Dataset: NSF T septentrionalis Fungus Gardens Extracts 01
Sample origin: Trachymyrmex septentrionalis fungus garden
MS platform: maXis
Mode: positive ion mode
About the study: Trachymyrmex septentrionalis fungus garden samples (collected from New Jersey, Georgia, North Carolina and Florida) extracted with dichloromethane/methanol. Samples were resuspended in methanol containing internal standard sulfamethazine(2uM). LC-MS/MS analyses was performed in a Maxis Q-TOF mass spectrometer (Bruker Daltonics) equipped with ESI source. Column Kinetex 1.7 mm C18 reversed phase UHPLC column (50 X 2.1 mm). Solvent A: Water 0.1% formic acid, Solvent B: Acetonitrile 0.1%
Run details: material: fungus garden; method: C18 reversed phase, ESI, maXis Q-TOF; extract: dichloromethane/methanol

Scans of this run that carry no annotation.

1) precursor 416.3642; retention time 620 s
#1 176.0801 = 9
#2 191.1071 = 98
#3 192.1096 = 15
#4 205.1200 = 21
#5 206.1170 = 10
#6 373.3012 = 9
#7 401.4103 = 10
#8 402.3486 = 11
#9 414.3299 = 9
#10 416.3646 = 100

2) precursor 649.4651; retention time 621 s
#1 213.0790 = 32
#2 214.0795 = 11
#3 294.1393 = 13
#4 477.3195 = 16
#5 535.3246 = 23
#6 537.3342 = 15
#7 589.4550 = 15
#8 590.4482 = 11
#9 647.4510 = 48
#10 649.4647 = 100

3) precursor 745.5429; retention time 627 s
#1 216.1015 = 10
#2 251.0966 = 18
#3 308.1500 = 8
#4 632.4140 = 10
#5 633.4127 = 8
#6 684.5170 = 17
#7 685.5192 = 14
#8 742.5148 = 15
#9 743.5862 = 8
#10 745.5433 = 100

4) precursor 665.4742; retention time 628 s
#1 167.1706 = 15
#2 193.1217 = 100
#3 194.1212 = 31
#4 211.1443 = 21
#5 225.1805 = 12
#6 237.1113 = 23
#7 238.1239 = 16
#8 662.4507 = 13
#9 663.4804 = 41
#10 663.5418 = 14

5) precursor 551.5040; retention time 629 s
#1 189.1431 = 8
#2 197.1327 = 9
#3 252.2691 = 53
#4 263.2798 = 8
#5 264.2680 = 100
#6 269.1000 = 9
#7 281.2414 = 10
#8 355.0811 = 10
#9 408.4568 = 15
#10 548.3792 = 26

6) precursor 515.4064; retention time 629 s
#1 285.1145 = 2
#2 483.3816 = 79
#3 484.3807 = 27
#4 485.3920 = 4
#5 515.4064 = 100

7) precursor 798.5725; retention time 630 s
#1 261.2214 = 37
#2 280.2621 = 45
#3 298.2715 = 29
#4 313.2727 = 86
#5 314.2789 = 25
#6 335.2617 = 71
#7 573.4922 = 37
#8 574.4888 = 19
#9 622.5715 = 100
#10 623.5843 = 17

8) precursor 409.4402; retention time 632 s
#1 175.1150 = 100
#2 191.1395 = 47
#3 203.1749 = 55
#4 211.1502 = 65
#5 225.0307 = 45
#6 225.1620 = 90
#7 279.1718 = 42
#8 332.2395 = 46
#9 362.2224 = 42
#10 393.3684 = 47

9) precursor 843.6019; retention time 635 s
#1 217.1069 = 21
#2 277.1506 = 10
#3 295.1453 = 9
#4 339.1042 = 12
#5 451.0640 = 9
#6 599.7488 = 13
#7 761.6099 = 11
#8 783.5769 = 39
#9 784.5920 = 21
#10 843.6033 = 100

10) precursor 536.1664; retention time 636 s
#1 223.0902 = 21
#2 225.0410 = 39
#3 281.0510 = 57
#4 299.0622 = 100
#5 300.0656 = 22
#6 301.0598 = 18
#7 327.9739 = 17
#8 344.9727 = 18
#9 415.0416 = 30
#10 416.0432 = 16

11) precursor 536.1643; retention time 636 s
#1 239.0934 = 21
#2 281.0519 = 51
#3 283.0435 = 14
#4 299.0606 = 100
#5 300.0600 = 28
#6 301.0652 = 15
#7 326.9650 = 16
#8 344.9753 = 33
#9 361.0385 = 14
#10 415.0406 = 38

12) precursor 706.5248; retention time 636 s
#1 177.0882 = 35
#2 265.1759 = 49
#3 266.1776 = 18
#4 319.2620 = 12
#5 337.2284 = 24
#6 351.1591 = 12
#7 594.3923 = 24
#8 595.4142 = 12
#9 703.5425 = 15
#10 706.5285 = 100

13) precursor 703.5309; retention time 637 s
#1 177.0888 = 85
#2 193.1196 = 56
#3 231.1582 = 19
#4 265.1757 = 77
#5 297.1872 = 27
#6 337.2320 = 100
#7 338.2332 = 24
#8 429.0870 = 19
#9 499.4977 = 20
#10 701.5385 = 20

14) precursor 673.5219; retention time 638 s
#1 177.0877 = 96
#2 178.0870 = 11
#3 179.0895 = 10
#4 193.1212 = 38
#5 265.1780 = 35
#6 337.2349 = 100
#7 338.2354 = 15
#8 425.3192 = 24
#9 497.3835 = 39
#10 671.5031 = 11

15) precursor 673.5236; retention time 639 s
#1 177.0891 = 100
#2 178.0870 = 17
#3 193.1187 = 48
#4 209.1453 = 13
#5 265.1758 = 46
#6 266.1771 = 9
#7 337.2347 = 93
#8 338.2372 = 13
#9 671.4995 = 15
#10 673.5303 = 10

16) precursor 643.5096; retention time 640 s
#1 177.0900 = 89
#2 178.0951 = 13
#3 193.1189 = 80
#4 337.2323 = 100
#5 338.2398 = 31
#6 353.2679 = 33
#7 365.1859 = 20
#8 497.3806 = 48
#9 498.3981 = 19
#10 641.5135 = 19

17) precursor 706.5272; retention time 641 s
#1 299.2663 = 12
#2 437.3545 = 17
#3 579.9788 = 12
#4 594.3951 = 19
#5 595.4012 = 18
#6 650.4694 = 12
#7 703.5245 = 14
#8 704.5231 = 20
#9 704.5706 = 20
#10 706.5275 = 100

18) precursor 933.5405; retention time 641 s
#1 273.1843 = 56
#2 621.2424 = 67
#3 622.2410 = 67
#4 657.2790 = 70
#5 917.5417 = 55
#6 929.6584 = 62
#7 930.6456 = 79
#8 931.6609 = 82
#9 931.7111 = 60
#10 933.5511 = 100

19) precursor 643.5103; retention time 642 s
#1 177.0868 = 72
#2 193.1209 = 64
#3 245.1528 = 25
#4 265.1755 = 23
#5 337.2370 = 100
#6 363.2123 = 23
#7 365.2304 = 33
#8 411.3639 = 30
#9 497.3854 = 33
#10 641.4391 = 35

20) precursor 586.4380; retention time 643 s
#1 261.2144 = 3
#2 362.1834 = 5
#3 418.2562 = 29
#4 419.2493 = 7
#5 420.2494 = 3
#6 474.3130 = 100
#7 475.3151 = 38
#8 476.3220 = 3
#9 530.3745 = 26
#10 531.3765 = 14

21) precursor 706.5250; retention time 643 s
#1 308.1789 = 9
#2 437.3372 = 9
#3 464.2586 = 9
#4 482.2709 = 8
#5 530.3856 = 12
#6 594.4030 = 30
#7 595.4184 = 22
#8 596.4238 = 8
#9 637.4726 = 13
#10 706.5239 = 100

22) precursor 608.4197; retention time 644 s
#1 243.0656 = 10
#2 261.2186 = 14
#3 263.2303 = 10
#4 277.2190 = 15
#5 285.0265 = 14
#6 316.2388 = 12
#7 324.2869 = 10
#8 357.0598 = 10
#9 483.9414 = 12
#10 608.4159 = 100

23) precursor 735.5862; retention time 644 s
#1 279.1331 = 19
#2 391.2597 = 100
#3 392.2576 = 17
#4 409.2680 = 11
#5 493.4103 = 11
#6 521.3921 = 25
#7 623.4700 = 17
#8 651.5276 = 20
#9 652.5267 = 11
#10 735.5860 = 20

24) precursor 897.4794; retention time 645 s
#1 415.1729 = 12
#2 563.2305 = 100
#3 564.2416 = 23
#4 565.2382 = 9
#5 619.2908 = 60
#6 620.2838 = 16
#7 621.2943 = 8
#8 675.3529 = 49
#9 676.3601 = 14
#10 711.2874 = 8

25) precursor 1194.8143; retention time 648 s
#1 675.3436 = 43
#2 729.2852 = 69
#3 731.4147 = 82
#4 785.3580 = 100
#5 786.3583 = 50
#6 841.4094 = 55
#7 842.4154 = 35
#8 897.4854 = 38
#9 898.4910 = 35
#10 900.5971 = 38

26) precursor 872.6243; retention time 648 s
#1 214.9800 = 5
#2 323.1138 = 7
#3 362.1580 = 13
#4 374.1934 = 11
#5 380.1732 = 9
#6 381.1913 = 5
#7 812.5988 = 17
#8 869.6385 = 5
#9 870.5994 = 19
#10 872.6226 = 100

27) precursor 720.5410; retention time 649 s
#1 199.1495 = 12
#2 452.3017 = 33
#3 564.4313 = 27
#4 565.4363 = 16
#5 608.4158 = 21
#6 609.4308 = 17
#7 717.5598 = 21
#8 718.5159 = 13
#9 718.5692 = 14
#10 720.5446 = 100

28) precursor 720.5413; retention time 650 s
#1 234.1467 = 5
#2 372.2553 = 8
#3 390.2665 = 6
#4 436.2676 = 11
#5 496.2915 = 12
#6 548.3938 = 10
#7 564.4181 = 10
#8 608.4156 = 60
#9 609.4166 = 14
#10 720.5413 = 100

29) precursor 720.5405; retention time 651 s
#1 278.1436 = 5
#2 324.1364 = 5
#3 496.2923 = 20
#4 497.2784 = 5
#5 497.3015 = 5
#6 548.3940 = 19
#7 608.4171 = 46
#8 609.4167 = 24
#9 610.4249 = 10
#10 720.5417 = 100

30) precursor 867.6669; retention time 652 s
#1 288.1593 = 11
#2 323.1163 = 17
#3 344.1548 = 10
#4 360.1467 = 15
#5 362.1588 = 100
#6 363.1619 = 15
#7 378.1553 = 13
#8 380.1667 = 39
#9 381.1720 = 18
#10 436.2278 = 12
